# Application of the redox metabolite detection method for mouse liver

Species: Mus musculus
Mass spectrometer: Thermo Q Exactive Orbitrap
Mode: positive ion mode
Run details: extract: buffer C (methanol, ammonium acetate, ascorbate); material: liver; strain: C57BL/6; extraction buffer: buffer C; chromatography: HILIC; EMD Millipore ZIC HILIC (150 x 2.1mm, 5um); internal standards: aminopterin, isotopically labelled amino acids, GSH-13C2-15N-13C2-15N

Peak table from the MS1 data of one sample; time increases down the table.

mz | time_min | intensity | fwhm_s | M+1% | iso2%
765.524 | 4.24 | 3.4e4 | 20 | - | -
258.108 | 4.24 | 2.9e4 | 9 | - | -
284.079 | 4.27 | 6.3e4 | 24 | - | -
202.107 | 4.27 | 5.5e4 | 27 | - | -
880.826 | 4.27 | 3.5e4 | 72 | - | -
619.163 | 4.27 | 3.2e4 | 15 | - | -
833.587 | 4.27 | 2.8e4 | 21 | - | -
392.287 | 4.29 | 1.2e5 | 207 | - | -
234.982 | 4.29 | 4.6e4 | 18 | - | -
112.051 | 4.29 | 3.2e4 | 14 | - | -
890.814 | 4.29 | 3.0e4 | 47 | - | -
174.112 | 4.29 | 2.7e4 | 23 | - | -
195.088 | 4.29 | 2.7e4 | 12 | - | -
197.154 | 4.29 | 2.5e4 | 8 | - | -
752.514 | 4.32 | 3.5e4 | 20 | - | -
267.008 | 4.32 | 3.4e4 | 18 | - | -
123.117 | 4.32 | 3.0e4 | 8 | - | -
157.170 | 4.34 | 2.5e5 | 60 | - | -
242.100 | 4.34 | 1.2e5 | 18 | - | -
906.843 | 4.34 | 7.9e4 | 149 | 52 | -
425.364 | 4.34 | 2.3e4 | 9 | - | -
155.154 | 4.37 | 4.6e4 | 84 | - | -
452.394 | 4.37 | 4.6e4 | 151 | - | -
272.096 | 4.37 | 3.2e4 | 15 | - | -
314.146 | 4.37 | 2.8e4 | 17 | - | -
288.253 | 4.37 | 2.7e4 | 30 | - | -
464.373 | 4.39 | 2.6e5 | 200 | - | -
274.165 | 4.39 | 3.3e4 | 12 | - | -
866.813 | 4.39 | 2.9e4 | 18 | - | -
226.180 | 4.42 | 7.8e4 | 352 | - | -
143.082 | 4.42 | 4.2e4 | 122 | - | -
205.137 | 4.42 | 3.8e4 | 53 | - | -
256.175 | 4.42 | 3.3e4 | 30 | - | -
535.265 | 4.42 | 3.1e4 | 15 | - | -
141.139 | 4.42 | 2.8e4 | 26 | - | -
665.465 | 4.42 | 2.7e4 | 17 | - | -
872.768 | 4.42 | 2.7e4 | 9 | - | -
780.706 | 4.42 | 2.2e4 | 11 | - | -
312.167 | 4.44 | 9.0e4 | 269 | - | -
252.159 | 4.44 | 4.6e4 | 121 | - | -
141.091 | 4.44 | 4.3e4 | 125 | - | -
404.236 | 4.44 | 3.8e4 | 124 | - | -
273.253 | 4.44 | 3.4e4 | 36 | - | -
490.401 | 4.44 | 2.4e4 | 14 | - | -
271.092 | 4.47 | 2.7e5 | 20 | - | -
334.113 | 4.47 | 1.2e5 | 20 | - | -
796.737 | 4.47 | 7.2e4 | 143 | - | -
293.074 | 4.47 | 7.0e4 | 20 | - | -
137.059 | 4.47 | 6.1e4 | 18 | - | -
449.294 | 4.47 | 5.2e4 | 113 | - | -
297.181 | 4.47 | 4.5e4 | 24 | - | -
362.211 | 4.47 | 4.0e4 | 78 | - | -
416.214 | 4.47 | 3.6e4 | 15 | - | -
252.123 | 4.47 | 3.6e4 | 81 | - | -
337.143 | 4.47 | 3.5e4 | 65 | - | -
158.173 | 4.47 | 3.2e4 | 17 | - | -
444.404 | 4.47 | 3.1e4 | 11 | - | -
168.946 | 4.47 | 2.9e4 | 18 | - | -
109.101 | 4.47 | 2.8e4 | 14 | - | -
738.660 | 4.47 | 2.7e4 | 11 | - | -
247.227 | 4.47 | 2.7e4 | 14 | - | -
215.139 | 4.49 | 4.8e4 | 56 | - | -
370.431 | 4.49 | 2.9e4 | 32 | - | -
417.376 | 4.49 | 2.9e4 | 12 | - | -
238.094 | 4.49 | 2.4e4 | 9 | - | -
289.055 | 4.52 | 1.7e5 | 21 | - | -
203.103 | 4.52 | 9.0e4 | 26 | - | -
234.918 | 4.52 | 3.7e4 | 18 | - | -
305.171 | 4.52 | 3.6e4 | 17 | - | -
211.996 | 4.55 | 4.0e4 | 18 | - | -
164.067 | 4.55 | 3.6e4 | 68 | - | -
208.191 | 4.55 | 3.4e4 | 111 | - | -
332.999 | 4.55 | 3.2e4 | 29 | - | -
244.933 | 4.55 | 3.0e4 | 21 | - | -
448.350 | 4.55 | 2.8e4 | 12 | - | -
478.389 | 4.55 | 2.7e4 | 15 | - | -
437.345 | 4.57 | 1.1e5 | 253 | - | -
427.139 | 4.57 | 1.0e5 | 33 | - | -
421.322 | 4.57 | 3.4e4 | 26 | - | -
600.468 | 4.57 | 2.9e4 | 11 | - | -
619.163 | 4.57 | 2.6e4 | 15 | - | -
171.076 | 4.60 | 1.5e5 | 24 | - | -
346.222 | 4.60 | 4.6e4 | 24 | - | -
172.141 | 4.60 | 3.1e4 | 27 | - | -
185.165 | 4.60 | 3.1e4 | 9 | - | -
168.138 | 4.60 | 2.9e4 | 36 | - | -
173.092 | 4.60 | 2.8e4 | 14 | - | -
291.049 | 4.62 | 3.4e4 | 17 | - | -
138.055 | 4.65 | 3.8e4 | 54 | - | -
275.258 | 4.65 | 3.6e4 | 124 | - | -
344.206 | 4.67 | 3.9e4 | 29 | - | -
253.093 | 4.67 | 3.5e4 | 12 | - | -
496.421 | 4.67 | 2.9e4 | 12 | - | -
280.105 | 4.67 | 2.8e4 | 11 | - | -
158.190 | 4.67 | 2.8e4 | 23 | - | -
226.097 | 4.67 | 2.5e4 | 18 | - | -
166.097 | 4.70 | 6.0e4 | 100 | - | -
275.075 | 4.70 | 6.0e4 | 18 | - | -
285.200 | 4.70 | 3.4e4 | 21 | - | -
159.065 | 4.70 | 3.4e4 | 15 | - | -
245.149 | 4.70 | 2.7e4 | 12 | - | -
75.093 | 4.72 | 3.1e4 | 20 | - | -
229.199 | 4.72 | 2.4e4 | 17 | - | -
218.150 | 4.75 | 4.6e4 | 17 | - | -
250.042 | 4.75 | 3.3e4 | 11 | - | -
143.107 | 4.75 | 2.7e4 | 17 | - | -
242.222 | 4.77 | 8.0e4 | 62 | - | -
136.048 | 4.77 | 7.5e4 | 17 | - | -
218.128 | 4.77 | 7.1e4 | 21 | - | -
115.070 | 4.77 | 6.1e4 | 20 | - | -
308.619 | 4.77 | 5.7e4 | 24 | - | -
206.067 | 4.77 | 4.6e4 | 149 | - | -
150.027 | 4.77 | 4.4e4 | 151 | - | -
421.321 | 4.77 | 3.9e4 | 17 | - | -
616.477 | 4.77 | 3.8e4 | 20 | - | -
752.514 | 4.77 | 3.5e4 | 60 | - | -
809.741 | 4.77 | 3.2e4 | 14 | - | -
261.242 | 4.80 | 8.6e4 | 328 | - | -
193.083 | 4.80 | 4.9e4 | 21 | - | -
211.169 | 4.80 | 3.8e4 | 71 | - | -
85.028 | 4.80 | 3.7e4 | 17 | - | -
369.351 | 4.80 | 3.6e4 | 15 | - | -
116.071 | 4.80 | 3.2e4 | 11 | - | -
600.468 | 4.80 | 3.0e4 | 12 | - | -
535.265 | 4.80 | 2.9e4 | 12 | - | -
219.135 | 4.80 | 2.8e4 | 12 | - | -
255.145 | 4.82 | 7.9e4 | 27 | - | -
218.130 | 4.82 | 7.0e4 | 18 | - | -
166.093 | 4.82 | 6.0e4 | 12 | - | -
298.114 | 4.82 | 5.8e4 | 24 | - | -
866.194 | 4.82 | 5.0e4 | 66 | - | -
158.110 | 4.82 | 4.0e4 | 9 | - | -
248.064 | 4.82 | 3.9e4 | 11 | - | -
107.049 | 4.82 | 3.8e4 | 15 | - | -
139.112 | 4.82 | 3.6e4 | 69 | - | -
280.162 | 4.82 | 3.3e4 | 62 | - | -
201.087 | 4.82 | 3.2e4 | 9 | - | -
319.284 | 4.82 | 2.7e4 | 29 | - | -
166.081 | 4.85 | 8.7e4 | 11 | - | -
929.835 | 4.85 | 4.0e4 | 12 | - | -
72.081 | 4.85 | 3.8e4 | 59 | - | -
186.185 | 4.85 | 3.6e4 | 36 | - | -
518.322 | 4.85 | 3.2e4 | 8 | - | -
445.335 | 4.85 | 2.7e4 | 14 | - | -
250.051 | 4.87 | 1.6e5 | 18 | - | -
149.060 | 4.87 | 1.3e5 | 21 | - | -
308.117 | 4.87 | 1.2e5 | 32 | - | -
118.065 | 4.87 | 1.2e5 | 21 | - | -
131.049 | 4.87 | 7.8e4 | 20 | - | -
190.086 | 4.87 | 7.5e4 | 18 | - | -
245.077 | 4.87 | 6.6e4 | 15 | - | -
371.032 | 4.87 | 6.6e4 | 17 | - | -
120.085 | 4.87 | 5.5e4 | 15 | - | -
214.091 | 4.87 | 5.4e4 | 146 | - | -
318.191 | 4.87 | 4.8e4 | 21 | - | -
226.024 | 4.87 | 4.6e4 | 18 | - | -
555.092 | 4.87 | 4.4e4 | 20 | - | -
146.118 | 4.87 | 4.0e4 | 24 | - | -
279.180 | 4.87 | 2.8e4 | 17 | - | -
343.188 | 4.87 | 2.6e4 | 27 | - | -
113.035 | 4.90 | 2.1e5 | 18 | - | -
210.050 | 4.90 | 2.1e5 | 24 | - | -
195.049 | 4.90 | 1.8e5 | 14 | - | -
267.058 | 4.90 | 1.7e5 | 15 | - | -
413.124 | 4.90 | 1.5e5 | 26 | - | -
305.014 | 4.90 | 1.0e5 | 24 | - | -
533.111 | 4.90 | 1.0e5 | 17 | - | -
158.124 | 4.90 | 5.8e4 | 9 | - | -
476.101 | 4.90 | 5.4e4 | 23 | - | -
290.044 | 4.90 | 5.3e4 | 21 | - | -
167.084 | 4.90 | 5.2e4 | 18 | - | -
218.125 | 4.90 | 4.3e4 | 23 | - | -
828.550 | 4.90 | 4.3e4 | 14 | - | -
95.060 | 4.90 | 3.6e4 | 17 | - | -
143.040 | 4.90 | 3.4e4 | 86 | - | -
177.055 | 4.90 | 3.1e4 | 15 | - | -
278.269 | 4.90 | 3.1e4 | 66 | - | -
121.078 | 4.90 | 3.0e4 | 8 | - | -
454.119 | 4.92 | 1.9e5 | 15 | 18 | -
166.079 | 4.92 | 8.0e4 | 21 | - | -
120.076 | 4.92 | 4.8e4 | 15 | - | -
91.054 | 4.92 | 4.6e4 | 32 | - | -
510.311 | 4.92 | 4.2e4 | 127 | - | -
128.101 | 4.92 | 3.7e4 | 17 | - | -
479.052 | 4.92 | 3.3e4 | 8 | - | -
464.145 | 4.92 | 3.2e4 | 20 | - | -
448.350 | 4.92 | 2.9e4 | 11 | - | -
103.054 | 4.95 | 1.5e5 | 21 | - | -
241.154 | 4.95 | 1.1e5 | 33 | - | -
175.110 | 4.95 | 5.5e4 | 18 | - | -
253.057 | 4.95 | 3.5e4 | 29 | - | -
483.408 | 4.95 | 3.3e4 | 27 | - | -
173.067 | 4.97 | 2.0e5 | 21 | - | -
229.154 | 4.97 | 1.3e5 | 20 | - | -
211.023 | 4.97 | 5.1e4 | 12 | - | -
344.088 | 4.97 | 4.5e4 | 18 | - | -
169.122 | 4.97 | 3.2e4 | 63 | - | -
322.106 | 5.00 | 8.1e4 | 23 | - | -
158.111 | 5.00 | 6.0e4 | 14 | - | -
274.035 | 5.00 | 3.8e4 | 33 | - | -
332.999 | 5.00 | 3.5e4 | 48 | - | -
395.005 | 5.00 | 3.2e4 | 20 | - | -
425.364 | 5.00 | 2.7e4 | 27 | - | -
196.126 | 5.00 | 2.6e4 | 14 | - | -
115.075 | 5.02 | 3.1e4 | 68 | - | -
311.022 | 5.05 | 7.8e4 | 33 | - | -
139.098 | 5.05 | 6.8e4 | 18 | - | -
289.176 | 5.05 | 4.0e4 | 9 | - | -
229.199 | 5.05 | 2.8e4 | 27 | - | -
411.179 | 5.05 | 2.7e4 | 12 | - | -
144.175 | 5.05 | 2.5e4 | 21 | - | -
226.097 | 5.05 | 2.3e4 | 27 | - | -
237.105 | 5.07 | 6.7e4 | 36 | - | -
302.124 | 5.07 | 5.7e4 | 12 | - | -
205.133 | 5.07 | 4.5e4 | 17 | - | -
233.174 | 5.07 | 3.8e4 | 50 | - | -
875.787 | 5.07 | 3.4e4 | 24 | - | -
758.220 | 5.07 | 3.2e4 | 29 | - | -
273.253 | 5.07 | 3.2e4 | 9 | - | -
378.358 | 5.07 | 2.8e4 | 14 | - | -
130.086 | 5.10 | 1.0e5 | 62 | - | -
149.064 | 5.10 | 4.5e4 | 44 | - | -
471.105 | 5.10 | 4.0e4 | 152 | - | -
601.522 | 5.10 | 2.9e4 | 48 | - | -
206.048 | 5.10 | 2.6e4 | 9 | - | -
137.039 | 5.12 | 1.2e5 | 24 | - | -
130.123 | 5.12 | 7.8e4 | 21 | - | -
254.124 | 5.12 | 6.8e4 | 21 | - | -
137.037 | 5.12 | 6.2e4 | 18 | - | -
120.066 | 5.15 | 1.2e5 | 39 | - | -
75.093 | 5.15 | 3.2e4 | 39 | - | -
155.118 | 5.15 | 3.1e4 | 39 | - | -
448.350 | 5.15 | 3.0e4 | 21 | - | -
439.382 | 5.15 | 3.0e4 | 45 | - | -
141.139 | 5.15 | 3.0e4 | 9 | - | -
361.222 | 5.15 | 2.5e4 | 7 | - | -
231.097 | 5.15 | 2.5e4 | 12 | - | -
285.200 | 5.15 | 2.4e4 | 18 | - | -
137.051 | 5.17 | 1.8e5 | 23 | - | -
137.053 | 5.17 | 7.6e4 | 23 | - | -
166.097 | 5.17 | 6.5e4 | 62 | - | -
210.135 | 5.17 | 3.4e4 | 13 | - | -
317.149 | 5.17 | 3.0e4 | 15 | - | -
336.105 | 5.17 | 2.9e4 | 11 | - | -
277.237 | 5.17 | 2.9e4 | 35 | - | -
142.086 | 5.17 | 2.9e4 | 21 | - | -
340.267 | 5.17 | 2.5e4 | 18 | - | -
379.238 | 5.20 | 2.0e5 | 391 | - | -
137.040 | 5.20 | 1.8e5 | 14 | - | -
144.927 | 5.20 | 1.1e5 | 47 | - | -
137.003 | 5.20 | 5.8e4 | 15 | - | -
137.090 | 5.20 | 4.2e4 | 15 | - | -
238.180 | 5.20 | 3.0e4 | 57 | - | -
240.109 | 5.22 | 4.1e4 | 21 | - | -
426.210 | 5.22 | 3.5e4 | 15 | - | -
284.331 | 5.22 | 3.4e4 | 72 | - | -
162.998 | 5.22 | 3.2e4 | 27 | - | -
246.145 | 5.22 | 2.9e4 | 21 | - | -
377.326 | 5.22 | 2.8e4 | 30 | - | -
183.101 | 5.25 | 4.6e4 | 53 | - | -
200.128 | 5.25 | 4.6e4 | 24 | - | -
202.992 | 5.25 | 4.4e4 | 18 | - | -
183.107 | 5.27 | 1.1e5 | 20 | - | -
181.010 | 5.27 | 1.1e5 | 21 | - | -
119.035 | 5.27 | 6.5e4 | 23 | - | -
160.025 | 5.27 | 5.7e4 | 24 | - | -
303.071 | 5.27 | 4.5e4 | 26 | - | -
173.119 | 5.27 | 3.8e4 | 38 | - | -
234.918 | 5.27 | 3.5e4 | 19 | - | -
172.141 | 5.27 | 3.3e4 | 57 | - | -
612.182 | 5.27 | 3.2e4 | 42 | - | -
838.781 | 5.27 | 2.3e4 | 24 | - | -
137.050 | 5.30 | 1.8e5 | 16 | - | -
112.050 | 5.30 | 5.0e4 | 16 | - | -
360.977 | 5.30 | 3.7e4 | 33 | - | -
193.159 | 5.30 | 2.8e4 | 13 | - | -
200.054 | 5.32 | 1.1e5 | 24 | - | -
435.300 | 5.32 | 7.2e4 | 162 | - | -
137.004 | 5.32 | 5.4e4 | 10 | - | -
170.165 | 5.32 | 4.8e4 | 41 | - | -
151.112 | 5.32 | 4.0e4 | 143 | - | -
253.179 | 5.32 | 3.6e4 | 53 | - | -
155.154 | 5.32 | 3.1e4 | 39 | - | -
169.097 | 5.32 | 2.9e4 | 19 | - | -
768.551 | 5.32 | 2.5e4 | 6 | - | -
164.067 | 5.35 | 3.4e4 | 13 | - | -
849.770 | 5.35 | 2.9e4 | 9 | - | -
689.157 | 5.35 | 2.6e4 | 13 | - | -
293.196 | 5.35 | 2.6e4 | 38 | - | -
180.159 | 5.35 | 2.5e4 | 10 | - | -
654.565 | 5.35 | 2.4e4 | 24 | - | -
127.075 | 5.35 | 2.4e4 | 20 | - | -
228.098 | 5.37 | 1.3e5 | 35 | - | -
244.111 | 5.37 | 7.2e4 | 20 | - | -
139.018 | 5.37 | 5.1e4 | 163 | - | -
144.094 | 5.37 | 4.4e4 | 21 | - | -
273.253 | 5.37 | 4.1e4 | 18 | - | -
186.160 | 5.37 | 3.1e4 | 11 | - | -
405.299 | 5.37 | 2.5e4 | 15 | - | -
174.112 | 5.40 | 3.0e4 | 42 | - | -
527.434 | 5.40 | 2.3e4 | 9 | - | -
256.096 | 5.42 | 5.1e4 | 23 | - | -
196.061 | 5.42 | 3.4e4 | 29 | - | -
143.154 | 5.45 | 8.7e4 | 56 | - | -
268.140 | 5.45 | 7.9e4 | 17 | - | -
178.086 | 5.45 | 6.5e4 | 18 | - | -
346.310 | 5.45 | 2.7e4 | 8 | - | -
149.013 | 5.45 | 2.6e4 | 9 | - | -
237.169 | 5.47 | 3.9e4 | 128 | - | -
449.293 | 5.47 | 3.8e4 | 35 | - | -
122.060 | 5.47 | 3.4e4 | 15 | - | -
138.091 | 5.47 | 3.1e4 | 35 | - | -
496.420 | 5.47 | 2.9e4 | 21 | - | -
144.096 | 5.50 | 9.4e4 | 9 | - | -
124.039 | 5.50 | 3.6e4 | 50 | - | -
217.107 | 5.50 | 2.4e4 | 6 | - | -
334.222 | 5.52 | 4.1e4 | 12 | - | -
616.477 | 5.52 | 3.1e4 | 26 | - | -
228.207 | 5.52 | 2.8e4 | 12 | - | -
537.355 | 5.52 | 2.5e4 | 18 | - | -
84.081 | 5.52 | 2.4e4 | 11 | - | -
209.092 | 5.55 | 1.2e5 | 24 | - | -
121.028 | 5.55 | 7.2e4 | 35 | - | -
521.381 | 5.55 | 5.9e4 | 29 | - | -
493.350 | 5.55 | 5.1e4 | 27 | - | -
202.155 | 5.55 | 4.6e4 | 14 | - | -
192.066 | 5.55 | 4.2e4 | 20 | - | -
281.085 | 5.55 | 3.7e4 | 12 | - | -
186.185 | 5.55 | 3.6e4 | 54 | - | -
282.030 | 5.55 | 3.3e4 | 17 | - | -
557.246 | 5.55 | 2.5e4 | 9 | - | -
135.080 | 5.55 | 2.4e4 | 23 | - | -
216.058 | 5.57 | 8.6e4 | 29 | - | -
614.482 | 5.57 | 5.3e4 | 131 | - | -
132.097 | 5.57 | 4.8e4 | 12 | - | -
261.121 | 5.57 | 4.4e4 | 30 | - | -
852.796 | 5.57 | 3.7e4 | 21 | - | -
630.493 | 5.57 | 3.5e4 | 9 | - | -
173.154 | 5.57 | 3.4e4 | 20 | - | -
338.341 | 5.57 | 3.3e4 | 21 | - | -
142.086 | 5.57 | 3.2e4 | 8 | - | -
602.462 | 5.57 | 2.7e4 | 6 | - | -
176.066 | 5.60 | 2.2e5 | 20 | - | -
144.108 | 5.60 | 9.2e4 | 17 | - | -
217.068 | 5.60 | 7.8e4 | 14 | - | -
259.103 | 5.60 | 5.0e4 | 17 | - | -
928.830 | 5.60 | 2.7e4 | 30 | - | -
92.110 | 5.62 | 5.0e4 | 26 | - | -
329.142 | 5.62 | 4.6e4 | 20 | - | -
421.321 | 5.62 | 3.6e4 | 33 | - | -
168.138 | 5.62 | 3.2e4 | 38 | - | -
457.157 | 5.62 | 2.3e4 | 9 | - | -
87.100 | 5.65 | 1.1e5 | 21 | - | -
129.139 | 5.65 | 3.2e4 | 26 | - | -
128.071 | 5.65 | 3.2e4 | 38 | - | -
225.196 | 5.65 | 3.2e4 | 44 | - | -
118.086 | 5.67 | 2.5e5 | 9 | - | -
219.170 | 5.67 | 4.7e4 | 11 | - | -
155.081 | 5.67 | 3.4e4 | 14 | - | -
174.992 | 5.70 | 4.7e4 | 66 | - | -
178.035 | 5.70 | 4.2e4 | 84 | - | -
112.076 | 5.70 | 2.6e4 | 11 | - | -
200.128 | 5.70 | 2.4e4 | 11 | - | -
164.067 | 5.72 | 2.7e4 | 15 | - | -
76.076 | 5.75 | 1.4e5 | 18 | - | -
688.155 | 5.75 | 1.1e5 | 44 | 41 | -
168.077 | 5.75 | 5.2e4 | 15 | - | -
115.123 | 5.75 | 4.8e4 | 111 | - | -
174.998 | 5.75 | 4.2e4 | 41 | - | -
195.088 | 5.75 | 4.0e4 | 11 | - | -
85.028 | 5.77 | 2.2e5 | 8 | - | -
314.055 | 5.77 | 6.3e4 | 12 | - | -
335.033 | 5.77 | 5.4e4 | 15 | - | -
171.100 | 5.80 | 8.5e4 | 67 | - | -
240.142 | 5.80 | 5.0e4 | 158 | - | -
188.176 | 5.80 | 4.0e4 | 20 | - | -
72.081 | 5.80 | 4.0e4 | 9 | - | -
710.137 | 5.80 | 3.4e4 | 24 | - | -
104.071 | 5.82 | 1.9e5 | 204 | - | -
186.112 | 5.82 | 1.1e5 | 21 | - | -
86.060 | 5.82 | 6.9e4 | 27 | - | -
327.078 | 5.82 | 6.1e4 | 191 | - | -
309.227 | 5.82 | 5.7e4 | 21 | - | -
126.055 | 5.82 | 5.3e4 | 154 | - | -
177.055 | 5.82 | 5.2e4 | 51 | - | -
355.116 | 5.82 | 5.0e4 | 27 | - | -
145.049 | 5.85 | 2.0e5 | 19 | - | -
357.188 | 5.85 | 9.7e4 | 22 | - | -
241.100 | 5.85 | 9.2e4 | 15 | - | -
427.108 | 5.85 | 8.3e4 | 21 | - | -
181.029 | 5.85 | 7.5e4 | 18 | - | -
333.299 | 5.85 | 6.1e4 | 9 | - | -
326.378 | 5.85 | 5.0e4 | 38 | - | -
173.092 | 5.85 | 4.8e4 | 23 | - | -
123.117 | 5.85 | 4.5e4 | 87 | - | -
362.217 | 5.87 | 2.5e5 | 12 | - | -
184.060 | 5.87 | 1.6e5 | 12 | - | -
156.077 | 5.87 | 8.9e4 | 10 | - | -
179.107 | 5.87 | 8.1e4 | 67 | - | -
165.051 | 5.87 | 8.0e4 | 7 | - | -
